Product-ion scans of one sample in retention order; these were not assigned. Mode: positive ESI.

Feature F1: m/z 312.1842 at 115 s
98.0582/23, 116.0664/100, 213.1183/80, 214.1207/46, 258.8893/68, 260.8876/24, 272.8758/24, 276.9012/55, 278.8980/45, 294.9135/86

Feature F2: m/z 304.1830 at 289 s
130.0617/26, 145.0660/30, 159.0634/57, 160.0667/26, 176.0647/44, 188.0642/32, 198.0851/24, 257.1929/30, 284.1545/27, 286.1710/100

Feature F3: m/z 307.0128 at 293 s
134.9382/29, 141.9745/36, 160.0667/24, 194.9031/21, 203.0210/100, 204.0251/25, 219.9816/46, 230.9267/21, 261.0096/45, 287.1772/31

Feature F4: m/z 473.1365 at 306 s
245.0297/11, 273.0996/19, 305.0839/12, 307.0176/12, 362.1075/31, 363.1203/12, 409.1635/44, 410.1701/16, 417.0690/26, 473.1340/100

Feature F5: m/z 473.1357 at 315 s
196.1975/4, 210.0656/4, 225.8497/4, 409.1647/76, 410.1704/27, 417.0656/6, 431.1969/4, 442.8398/4, 450.0685/4, 473.1334/100

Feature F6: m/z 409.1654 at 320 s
209.9878/18, 321.2003/52, 322.2047/17, 339.2100/100, 340.2153/30, 343.2105/24, 352.8625/29, 357.2205/31, 370.8722/20, 409.1633/62

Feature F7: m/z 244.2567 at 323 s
143.0701/21, 159.0629/100, 160.0671/34, 169.0018/20, 172.0699/54, 173.0748/27, 175.0589/29, 184.0705/33, 186.0501/34, 201.0733/31

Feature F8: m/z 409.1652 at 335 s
321.2056/33, 322.2047/11, 334.8563/15, 339.2109/47, 340.2108/13, 352.8625/10, 357.2248/11, 358.2283/15, 370.8850/16, 409.1647/100

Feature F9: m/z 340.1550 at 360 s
153.1237/12, 227.0929/13, 242.9143/11, 296.9045/10, 297.0912/12, 298.9066/10, 322.2026/10, 322.3014/100, 323.3049/34, 338.2938/11

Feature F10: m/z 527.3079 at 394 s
169.0438/9, 187.0508/7, 211.1244/43, 242.1472/7, 357.1795/50, 358.1850/8, 359.1954/7, 381.2525/51, 382.2579/24, 527.3074/100

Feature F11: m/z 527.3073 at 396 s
169.0421/7, 187.0491/8, 211.1236/26, 212.1284/12, 242.1488/9, 357.1808/38, 358.1836/7, 381.2501/38, 382.2555/7, 527.3068/100

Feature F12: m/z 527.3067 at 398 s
169.0413/8, 187.0526/11, 211.1248/42, 212.1279/15, 357.1795/43, 358.1906/8, 381.2522/56, 382.2534/19, 383.2526/6, 527.3057/100

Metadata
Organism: Pseudomonas aeruginosa
Acquired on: maXis
This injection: method: maXis; extract: crude extract; strain: clinical isolate
Project: Pseudomonas aeruginosa clinic isolates crude extraction Dataset
